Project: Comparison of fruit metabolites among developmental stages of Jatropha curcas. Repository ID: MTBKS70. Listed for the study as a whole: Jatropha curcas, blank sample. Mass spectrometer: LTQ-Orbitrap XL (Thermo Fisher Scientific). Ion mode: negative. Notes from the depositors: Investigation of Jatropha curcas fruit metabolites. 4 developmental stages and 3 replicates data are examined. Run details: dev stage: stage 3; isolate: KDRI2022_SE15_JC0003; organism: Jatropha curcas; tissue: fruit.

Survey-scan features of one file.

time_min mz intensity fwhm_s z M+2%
47.64 387.230 1.4e5 11 - -
47.70 992.685 1.3e5 74 - -
47.70 577.418 7.3e4 14 - -
47.81 161.045 1.7e5 51 - -
47.81 435.250 1.7e5 58 1 -
47.81 101.024 1.6e5 44 - -
47.81 209.055 9.1e4 145 - -
47.84 419.219 8.1e4 21 - -
47.93 698.213 4.9e5 630 - -
47.93 740.530 7.4e4 69 - -
47.96 699.205 1.3e5 251 - -
48.05 962.496 2.8e5 349 - -
48.08 1066.703 7.3e4 87 - -
48.20 963.499 1.5e5 328 - -
48.26 715.220 1.1e5 14 - -
48.29 198.983 7.7e4 126 - -
48.31 1073.798 7.8e4 30 1 -
48.40 164.950 4.1e5 689 1 -
48.43 1050.290 1.3e5 218 - -
48.49 1262.547 7.2e4 42 - -
48.61 1051.284 1.7e5 221 - -
48.64 295.227 9.0e4 12 - -
48.73 198.979 7.0e4 65 - -
48.85 866.298 1.2e5 74 - -
48.99 592.049 7.0e4 19 - -
49.05 311.168 4.3e5 23 1 -
49.11 161.960 2.6e5 520 - -
49.32 1181.435 1.2e5 176 - -
49.49 720.195 9.7e4 71 - -
49.64 951.752 1.3e5 16 1 -
49.64 279.163 1.2e5 18 - -
49.67 865.548 8.5e4 57 - -
49.85 865.295 3.2e5 209 - -
49.94 699.216 1.0e5 200 - -
49.94 198.983 7.6e4 25 - -
49.97 951.072 7.7e4 110 - -
50.06 644.958 8.3e4 23 - -
50.11 719.192 2.2e5 424 - -
50.11 389.246 1.9e5 11 - -
50.11 927.285 8.2e4 55 - -
50.14 826.587 1.0e5 60 - -
50.20 443.241 1.4e5 34 - -
50.20 867.290 9.0e4 75 - -
50.23 198.984 7.5e4 18 - -
50.23 1419.129 7.1e4 55 - -
50.26 1394.116 8.7e4 96 1 -
50.32 513.301 1.2e5 36 1 61
50.32 551.253 7.6e4 21 - -
50.32 717.583 7.0e4 39 - -
50.32 1418.125 6.9e4 66 - -
50.35 439.282 2.7e5 38 1 43
50.35 623.274 1.6e5 25 - -
50.35 752.415 8.2e4 14 1 -
50.35 505.373 6.9e4 25 - -
50.35 1466.130 6.8e4 46 1 -
50.38 164.950 5.2e5 211 - -
50.38 453.270 2.5e5 16 1 -
50.38 449.311 2.2e5 11 1 -
50.38 756.373 1.6e5 68 1 -
50.38 678.396 1.5e5 13 1 -
50.38 821.562 1.1e5 14 1 -
50.38 416.089 1.1e5 36 - -
50.38 549.256 1.0e5 14 - -
50.38 407.264 8.5e4 14 - -
50.38 764.593 8.0e4 14 - -
50.38 477.324 7.8e4 16 - -
50.38 1363.068 7.1e4 27 - -
50.38 740.530 6.8e4 54 - -
50.41 222.956 6.1e5 967 - -
50.41 723.552 3.7e5 174 - -
50.41 836.617 1.5e5 18 1 -
50.41 1392.110 1.5e5 84 1 -
50.41 325.184 1.1e5 14 - -
50.47 625.271 9.6e4 30 - -
50.47 613.226 9.1e4 52 - -
50.65 198.984 7.5e4 22 - -
50.86 615.223 7.1e4 55 - -
50.92 198.986 7.2e4 22 - -
51.10 706.574 8.4e4 69 - -
51.16 755.378 1.1e5 9 - -
51.19 1180.433 3.7e5 606 - -
51.25 683.464 2.4e5 277 1 -
51.25 995.778 9.4e4 18 - -
51.28 353.199 7.4e5 16 1 -
51.28 443.241 1.8e5 97 - -
51.40 1036.839 1.8e5 120 1 -
51.40 724.555 1.7e5 83 - -
51.40 439.934 7.0e4 25 - -
51.40 1058.482 6.9e4 11 1 -
51.43 680.548 5.5e5 392 1 6
51.46 754.566 3.6e5 392 - -
51.52 865.547 9.9e4 49 - -
51.55 801.529 8.9e4 67 - -
51.58 311.168 2.3e5 29 1 -
51.58 755.557 7.6e4 35 - -
51.67 867.291 8.2e4 121 - -
51.73 1321.129 8.9e4 91 - -
51.73 445.238 6.9e4 130 - -
51.82 863.555 7.3e4 9 - -
51.88 1035.835 2.1e5 248 - -
52.01 993.679 2.1e5 345 - -
52.01 780.592 8.6e4 49 - -
52.07 641.554 8.9e4 67 - -
52.10 825.585 2.7e5 388 - -
52.10 753.579 1.3e5 201 - -
52.19 681.539 7.9e4 113 - -
52.22 198.991 6.8e4 22 - -
52.37 397.225 3.1e5 22 1 -
52.46 577.756 7.9e4 36 - -
52.49 198.993 7.3e4 11 - -
52.55 852.604 1.3e5 105 - -
52.55 1109.854 8.7e4 127 - -
52.61 755.571 8.3e4 215 - -
52.64 513.301 1.4e5 16 - -
52.64 495.345 7.7e4 16 - -
52.64 441.279 7.4e4 15 - -
52.64 699.289 6.8e4 20 - -
52.67 715.589 7.4e5 338 - -
52.67 753.562 6.9e5 390 - -
52.67 937.554 5.5e5 354 - -
52.67 1066.703 3.8e5 369 - -
52.70 935.558 7.3e5 354 - -
52.70 835.613 2.5e5 358 - -
52.70 763.588 1.4e5 84 - -
52.70 1284.150 1.1e5 51 1 -
52.73 826.587 1.8e5 143 - -
52.73 439.934 7.0e4 20 - -
52.76 198.994 8.2e4 18 - -
52.76 690.588 7.0e4 80 - -
52.82 1139.719 1.8e5 349 - -
52.82 865.547 1.1e5 55 - -
52.82 1360.172 1.0e5 87 - -
52.92 198.997 8.1e4 29 - -
52.95 828.583 7.1e4 24 - -
53.04 863.555 9.5e4 20 - -
53.07 780.563 1.4e5 155 - -
53.13 1423.141 1.0e5 44 - -
53.22 764.593 8.2e4 38 - -
53.34 1422.138 9.0e4 87 - -
53.37 441.251 1.1e5 24 - -
53.46 1348.119 1.6e5 282 - -
53.52 1011.572 1.2e5 16 - -
53.52 1068.702 6.9e4 124 - -
53.70 863.555 8.7e4 13 - -
53.73 1304.968 1.3e5 198 - -
53.92 1303.966 2.0e5 278 - -
53.92 199.003 7.8e4 15 - -
54.16 989.831 1.2e5 140 - -
54.19 199.004 7.6e4 22 - -
54.31 293.178 4.0e5 34 1 -
54.34 199.006 7.3e4 25 - -
54.40 1358.168 1.5e5 282 - -
54.49 199.009 7.7e4 15 - -
54.55 863.555 8.9e4 27 - -
54.58 1124.664 1.1e5 136 - -
54.58 939.565 8.7e4 11 - -
54.64 1067.699 1.5e5 363 - -
54.64 1038.817 7.6e4 22 - -
54.70 755.524 7.9e4 58 - -
54.73 199.010 7.2e4 16 - -
54.79 1037.814 6.8e4 22 - -
54.85 1125.667 1.0e5 278 - -
54.88 992.687 5.8e5 413 - -
54.88 1140.721 9.3e4 35 - -
54.91 755.557 7.1e4 44 - -
55.07 1138.716 2.3e5 325 - -
55.10 1350.124 9.2e4 105 - -
55.13 199.014 7.2e4 20 - -
55.31 1110.856 6.9e4 84 - -
55.40 1286.152 6.8e4 40 - -
55.43 717.583 7.5e4 31 - -
55.43 199.017 7.4e4 47 - -
55.49 865.548 1.1e5 151 - -
55.64 903.562 7.6e4 51 - -
55.67 1069.659 9.3e4 213 - -
55.76 999.860 1.8e5 287 - -
55.82 885.551 8.1e4 76 - -
55.82 115.920 7.4e4 9 - -
55.85 1000.863 1.4e5 185 - -
55.85 994.682 8.5e4 82 - -
55.85 1320.125 8.3e4 40 - -
55.88 199.018 8.1e4 20 - -
55.98 1302.963 2.2e5 278 - -
55.98 1068.656 1.3e5 218 - -
56.01 936.561 4.6e5 347 - -
56.01 322.122 2.0e5 608 - -
56.01 1009.576 1.2e5 305 - -
56.01 1424.143 9.3e4 164 - -
56.01 724.555 7.4e4 20 - -
56.04 939.563 9.5e4 16 - -
56.10 1142.675 8.0e4 60 1 -
56.13 1349.122 1.7e5 238 - -
56.16 779.560 2.9e5 354 - -
56.19 1304.968 1.2e5 64 - -
56.46 863.555 1.1e5 47 - -
56.52 1198.683 1.0e5 100 - -
56.52 725.547 7.1e4 33 - -
56.55 938.558 3.3e5 345 - -
56.55 1010.579 8.8e4 151 - -
56.58 829.543 1.1e5 104 - -
56.61 990.833 8.9e4 58 1 -
56.67 367.215 6.8e4 18 - -
56.76 1199.685 9.3e4 91 - -
56.88 115.920 9.2e4 25 - -
56.91 112.985 4.9e5 11 - -
